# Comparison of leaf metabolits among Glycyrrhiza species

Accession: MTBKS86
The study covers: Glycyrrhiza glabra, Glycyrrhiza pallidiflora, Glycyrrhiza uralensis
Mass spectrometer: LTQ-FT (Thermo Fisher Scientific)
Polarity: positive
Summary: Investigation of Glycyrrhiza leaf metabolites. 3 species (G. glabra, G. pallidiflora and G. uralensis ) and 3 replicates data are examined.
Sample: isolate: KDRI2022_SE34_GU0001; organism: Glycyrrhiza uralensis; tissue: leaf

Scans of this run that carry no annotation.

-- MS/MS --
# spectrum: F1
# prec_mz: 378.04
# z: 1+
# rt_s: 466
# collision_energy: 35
Peak	m/z	Abund %
1	310.00	100

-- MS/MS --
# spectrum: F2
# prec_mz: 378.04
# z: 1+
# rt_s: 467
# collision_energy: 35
Peak	m/z	Abund %
1	309.94	100

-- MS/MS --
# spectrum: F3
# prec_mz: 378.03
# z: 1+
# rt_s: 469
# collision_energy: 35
Peak	m/z	Abund %
1	309.99	100

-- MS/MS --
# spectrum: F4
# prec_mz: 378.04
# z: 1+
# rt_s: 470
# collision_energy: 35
Peak	m/z	Abund %
1	309.98	100

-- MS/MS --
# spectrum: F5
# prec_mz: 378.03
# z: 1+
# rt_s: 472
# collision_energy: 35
Peak	m/z	Abund %
1	309.98	100

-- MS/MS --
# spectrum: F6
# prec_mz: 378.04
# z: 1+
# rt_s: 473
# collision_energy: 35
Peak	m/z	Abund %
1	309.98	100

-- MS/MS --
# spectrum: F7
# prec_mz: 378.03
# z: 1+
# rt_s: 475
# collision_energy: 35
Peak	m/z	Abund %
1	309.99	100

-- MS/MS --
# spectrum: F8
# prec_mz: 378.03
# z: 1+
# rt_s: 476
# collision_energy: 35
Peak	m/z	Abund %
1	309.97	100

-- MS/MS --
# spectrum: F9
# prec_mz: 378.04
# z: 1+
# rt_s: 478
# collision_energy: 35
Peak	m/z	Abund %
1	309.97	100

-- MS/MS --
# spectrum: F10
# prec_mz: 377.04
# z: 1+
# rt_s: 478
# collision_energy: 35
Peak	m/z	Abund %
1	274.08	1
2	292.04	2
3	308.12	41
4	309.04	100

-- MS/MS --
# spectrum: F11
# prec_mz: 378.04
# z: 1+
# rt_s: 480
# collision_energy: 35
Peak	m/z	Abund %
1	309.99	100

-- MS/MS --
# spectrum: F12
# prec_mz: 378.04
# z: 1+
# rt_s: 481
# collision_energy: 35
Peak	m/z	Abund %
1	309.96	100

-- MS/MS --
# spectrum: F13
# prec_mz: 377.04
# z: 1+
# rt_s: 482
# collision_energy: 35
Peak	m/z	Abund %
1	274.15	1
2	292.11	2
3	307.99	30
4	308.98	100

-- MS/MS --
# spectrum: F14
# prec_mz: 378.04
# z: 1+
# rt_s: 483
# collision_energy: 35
Peak	m/z	Abund %
1	309.96	100

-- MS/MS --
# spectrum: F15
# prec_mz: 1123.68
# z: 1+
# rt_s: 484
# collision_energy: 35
Peak	m/z	Abund %
1	863.60	2
2	898.67	2
3	948.60	1
4	994.61	7
5	1037.62	4
6	1061.74	1
7	1065.63	100
8	1066.60	4
9	1095.63	3
10	1105.67	25

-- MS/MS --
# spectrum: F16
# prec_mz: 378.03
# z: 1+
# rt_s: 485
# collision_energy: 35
Peak	m/z	Abund %
1	309.98	100

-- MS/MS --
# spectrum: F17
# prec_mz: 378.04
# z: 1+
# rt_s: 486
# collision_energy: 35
Peak	m/z	Abund %
1	309.97	100

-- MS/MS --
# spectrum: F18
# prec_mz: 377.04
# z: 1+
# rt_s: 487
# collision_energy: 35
Peak	m/z	Abund %
1	307.99	29
2	308.98	100

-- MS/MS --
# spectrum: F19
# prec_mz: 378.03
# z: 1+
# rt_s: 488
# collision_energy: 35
Peak	m/z	Abund %
1	309.96	100

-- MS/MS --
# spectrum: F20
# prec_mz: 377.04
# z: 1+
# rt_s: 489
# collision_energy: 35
Peak	m/z	Abund %
1	307.95	29
2	308.96	100

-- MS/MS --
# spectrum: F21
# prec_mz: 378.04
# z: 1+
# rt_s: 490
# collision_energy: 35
Peak	m/z	Abund %
1	309.96	100

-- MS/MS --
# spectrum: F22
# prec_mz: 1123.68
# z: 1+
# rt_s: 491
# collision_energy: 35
Peak	m/z	Abund %
1	863.47	2
2	898.62	2
3	948.61	1
4	994.60	6
5	1037.63	4
6	1061.69	2
7	1065.63	100
8	1066.59	3
9	1095.63	4
10	1105.63	24

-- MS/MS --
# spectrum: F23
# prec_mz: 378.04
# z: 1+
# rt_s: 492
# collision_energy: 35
Peak	m/z	Abund %
1	309.97	100

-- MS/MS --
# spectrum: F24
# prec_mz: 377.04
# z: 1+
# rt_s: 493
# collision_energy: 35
Peak	m/z	Abund %
1	308.00	31
2	309.00	100
3	359.06	1

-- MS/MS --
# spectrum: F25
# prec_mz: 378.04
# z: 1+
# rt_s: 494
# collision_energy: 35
Peak	m/z	Abund %
1	309.98	100

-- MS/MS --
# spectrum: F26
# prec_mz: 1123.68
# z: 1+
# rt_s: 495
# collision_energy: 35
Peak	m/z	Abund %
1	863.44	3
2	898.59	2
3	948.64	1
4	994.58	7
5	1037.61	4
6	1061.74	2
7	1065.64	100
8	1066.63	3
9	1095.62	4
10	1105.66	22

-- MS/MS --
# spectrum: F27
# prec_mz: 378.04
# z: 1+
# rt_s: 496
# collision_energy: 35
Peak	m/z	Abund %
1	309.95	100

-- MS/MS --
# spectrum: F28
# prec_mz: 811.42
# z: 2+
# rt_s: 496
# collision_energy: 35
Peak	m/z	Abund %
1	666.09	13
2	680.11	53
3	680.97	11
4	722.69	14
5	727.76	5
6	736.65	100
7	737.46	20
8	788.20	19
9	793.15	6
10	794.07	6
11	801.76	6
12	994.47	4
13	1065.50	7
14	1066.49	5
15	1164.51	16
16	1165.57	13
17	1221.56	7
18	1222.60	5

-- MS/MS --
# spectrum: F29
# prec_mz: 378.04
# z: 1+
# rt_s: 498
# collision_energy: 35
Peak	m/z	Abund %
1	309.97	100

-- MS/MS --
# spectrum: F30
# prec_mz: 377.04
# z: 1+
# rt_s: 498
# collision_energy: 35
Peak	m/z	Abund %
1	308.00	32
2	309.01	100

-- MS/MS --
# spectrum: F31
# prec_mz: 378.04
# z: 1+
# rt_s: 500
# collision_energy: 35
Peak	m/z	Abund %
1	309.95	100

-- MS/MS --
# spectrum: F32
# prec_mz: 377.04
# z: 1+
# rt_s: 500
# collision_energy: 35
Peak	m/z	Abund %
1	307.97	28
2	308.97	100

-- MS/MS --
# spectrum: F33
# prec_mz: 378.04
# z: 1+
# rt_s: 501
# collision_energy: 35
Peak	m/z	Abund %
1	309.97	100

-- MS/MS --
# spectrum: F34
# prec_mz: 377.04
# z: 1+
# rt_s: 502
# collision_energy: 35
Peak	m/z	Abund %
1	307.99	29
2	308.98	100

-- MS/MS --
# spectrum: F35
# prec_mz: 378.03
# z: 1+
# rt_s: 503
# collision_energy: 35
Peak	m/z	Abund %
1	309.97	100

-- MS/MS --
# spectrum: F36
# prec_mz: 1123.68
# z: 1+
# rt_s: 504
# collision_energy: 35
Peak	m/z	Abund %
1	863.52	3
2	898.54	2
3	948.62	1
4	994.56	8
5	1037.62	4
6	1061.76	2
7	1065.62	100
8	1066.69	3
9	1095.64	3
10	1105.65	24

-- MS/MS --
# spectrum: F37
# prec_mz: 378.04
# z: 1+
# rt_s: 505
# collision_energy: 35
Peak	m/z	Abund %
1	309.97	100

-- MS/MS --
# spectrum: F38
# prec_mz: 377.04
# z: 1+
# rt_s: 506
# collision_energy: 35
Peak	m/z	Abund %
1	307.97	30
2	309.00	100
3	359.07	1

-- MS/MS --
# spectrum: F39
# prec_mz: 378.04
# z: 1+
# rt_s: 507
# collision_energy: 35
Peak	m/z	Abund %
1	309.98	100

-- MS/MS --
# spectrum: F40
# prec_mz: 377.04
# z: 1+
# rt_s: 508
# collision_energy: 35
Peak	m/z	Abund %
1	308.00	31
2	309.00	100

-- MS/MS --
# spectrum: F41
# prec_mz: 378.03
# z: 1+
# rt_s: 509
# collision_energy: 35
Peak	m/z	Abund %
1	309.95	100

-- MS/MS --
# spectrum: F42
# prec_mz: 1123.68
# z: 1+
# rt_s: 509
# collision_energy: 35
Peak	m/z	Abund %
1	863.59	2
2	898.58	2
3	948.61	1
4	994.57	8
5	1037.60	3
6	1061.70	1
7	1065.62	100
8	1066.60	3
9	1095.64	4
10	1105.69	25

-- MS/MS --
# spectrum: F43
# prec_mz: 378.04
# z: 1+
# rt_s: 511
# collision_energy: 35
Peak	m/z	Abund %
1	309.97	100

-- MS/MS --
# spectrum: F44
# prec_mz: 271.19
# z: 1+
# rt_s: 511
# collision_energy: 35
Peak	m/z	Abund %
1	135.09	61
2	141.06	12
3	186.10	100
4	187.20	13
5	190.20	16
6	203.83	9
7	207.13	23
8	212.03	9
9	212.93	15
10	215.16	11
11	227.12	27
12	227.87	17
13	230.01	27
14	241.15	24
15	242.98	26
16	253.08	89
17	254.12	24
18	261.30	9

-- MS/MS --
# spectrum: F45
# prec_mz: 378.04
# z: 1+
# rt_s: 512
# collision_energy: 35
Peak	m/z	Abund %
1	309.97	100

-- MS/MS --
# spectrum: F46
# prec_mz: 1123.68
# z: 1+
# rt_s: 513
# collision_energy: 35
Peak	m/z	Abund %
1	863.50	3
2	898.52	2
3	948.65	1
4	994.56	7
5	1037.64	4
6	1061.70	1
7	1065.61	100
8	1066.58	4
9	1095.67	3
10	1105.63	25

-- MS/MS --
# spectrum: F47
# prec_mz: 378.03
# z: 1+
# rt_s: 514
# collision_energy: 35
Peak	m/z	Abund %
1	309.98	100

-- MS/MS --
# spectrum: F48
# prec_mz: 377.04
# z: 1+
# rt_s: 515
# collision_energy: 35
Peak	m/z	Abund %
1	307.97	31
2	308.95	100
3	331.03	1
4	359.02	1

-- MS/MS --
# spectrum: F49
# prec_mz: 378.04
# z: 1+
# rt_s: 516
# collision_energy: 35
Peak	m/z	Abund %
1	309.94	100

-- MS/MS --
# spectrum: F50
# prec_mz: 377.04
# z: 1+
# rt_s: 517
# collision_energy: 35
Peak	m/z	Abund %
1	307.99	32
2	308.98	100
3	330.94	1
4	359.06	1

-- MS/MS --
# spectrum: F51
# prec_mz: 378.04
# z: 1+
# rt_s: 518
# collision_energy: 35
Peak	m/z	Abund %
1	309.95	100

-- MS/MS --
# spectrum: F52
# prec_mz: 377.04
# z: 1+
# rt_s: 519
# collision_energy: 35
Peak	m/z	Abund %
1	307.99	32
2	308.99	100

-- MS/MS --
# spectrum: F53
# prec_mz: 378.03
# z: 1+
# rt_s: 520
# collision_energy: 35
Peak	m/z	Abund %
1	309.96	100

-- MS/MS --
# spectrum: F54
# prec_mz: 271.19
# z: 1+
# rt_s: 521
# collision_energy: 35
Peak	m/z	Abund %
1	135.08	100
2	137.08	6
3	141.11	9
4	186.12	68
5	198.26	3
6	202.95	11
7	207.04	5
8	218.90	11
9	225.16	11
10	227.21	4
11	228.25	5
12	230.04	8
13	235.15	4
14	236.88	6
15	243.04	7
16	253.14	34
17	254.19	9
18	262.17	7

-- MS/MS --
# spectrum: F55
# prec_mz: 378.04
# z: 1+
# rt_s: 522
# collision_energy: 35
Peak	m/z	Abund %
1	309.97	100

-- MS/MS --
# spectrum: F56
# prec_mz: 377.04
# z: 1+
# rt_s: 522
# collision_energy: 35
Peak	m/z	Abund %
1	308.00	29
2	308.99	100
3	331.03	2

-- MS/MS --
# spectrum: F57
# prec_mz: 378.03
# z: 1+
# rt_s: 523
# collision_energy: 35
Peak	m/z	Abund %
1	310.00	100

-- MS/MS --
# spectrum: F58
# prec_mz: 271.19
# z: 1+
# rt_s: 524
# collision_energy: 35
Peak	m/z	Abund %
1	130.28	3
2	135.07	100
3	141.13	4
4	183.29	4
5	186.09	54
6	203.19	5
7	203.85	3
8	205.05	3
9	211.33	3
10	224.85	6
11	225.52	3
12	227.33	3
13	228.11	5
14	230.01	9
15	242.85	13
16	250.18	11
17	253.18	22
18	262.09	4

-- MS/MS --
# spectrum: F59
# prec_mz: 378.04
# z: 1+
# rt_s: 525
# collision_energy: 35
Peak	m/z	Abund %
1	309.98	100

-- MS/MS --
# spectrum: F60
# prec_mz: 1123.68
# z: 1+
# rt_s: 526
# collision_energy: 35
Peak	m/z	Abund %
1	863.44	3
2	898.61	1
3	948.69	1
4	994.54	7
5	1037.65	5
6	1061.75	1
7	1065.63	100
8	1066.69	3
9	1095.66	3
10	1105.68	24
